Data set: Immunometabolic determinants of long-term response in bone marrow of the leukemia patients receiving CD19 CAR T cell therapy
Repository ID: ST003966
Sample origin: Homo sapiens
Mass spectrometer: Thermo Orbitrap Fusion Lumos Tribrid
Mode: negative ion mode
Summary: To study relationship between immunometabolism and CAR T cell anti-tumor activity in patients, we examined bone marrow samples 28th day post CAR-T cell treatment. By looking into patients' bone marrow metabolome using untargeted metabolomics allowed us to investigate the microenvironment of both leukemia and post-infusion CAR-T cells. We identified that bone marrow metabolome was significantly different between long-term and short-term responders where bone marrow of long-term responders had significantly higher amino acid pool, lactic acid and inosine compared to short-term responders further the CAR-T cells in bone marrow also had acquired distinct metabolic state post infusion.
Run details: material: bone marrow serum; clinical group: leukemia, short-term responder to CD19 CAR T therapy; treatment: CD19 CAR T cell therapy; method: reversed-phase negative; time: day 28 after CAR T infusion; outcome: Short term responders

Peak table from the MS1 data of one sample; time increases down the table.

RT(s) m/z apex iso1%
77 348.9986 4.2e5 -
77 434.9729 3.7e5 24
77 411.0320 3.0e5 -
77 756.0434 2.7e5 -
77 950.1581 2.6e5 45
77 176.9936 2.0e5 -
77 778.0240 1.8e5 -
77 455.0426 1.8e5 -
77 165.0405 1.8e5 -
78 683.0789 1.3e6 31
78 681.0534 5.2e5 -
78 291.0989 4.3e5 -
78 344.0145 4.2e5 -
78 727.0432 2.5e5 -
78 159.1140 2.4e5 -
78 645.0886 2.3e5 -
78 994.1240 2.3e5 40
78 294.0910 2.2e5 -
78 919.2290 1.8e5 -
78 757.9721 1.8e5 -
78 661.0974 9.7e5 35
78 412.9910 7.5e5 -
78 735.9902 6.6e5 29
78 941.1628 3.2e5 45
78 972.1404 3.1e5 59
78 630.0943 2.8e5 -
78 256.0153 2.8e5 -
78 1003.0707 2.7e5 42
78 747.0476 2.0e5 -
79 254.9817 1.1e6 -
79 710.9797 1.1e6 32
79 625.0963 1.0e6 -
79 714.0080 6.9e5 31
79 348.0012 6.4e5 -
79 994.0748 4.7e5 43
79 469.9409 3.1e5 -
79 639.0943 2.6e5 35
79 696.0202 2.2e5 -
79 418.9637 2.1e5 -
79 499.9985 2.0e5 -
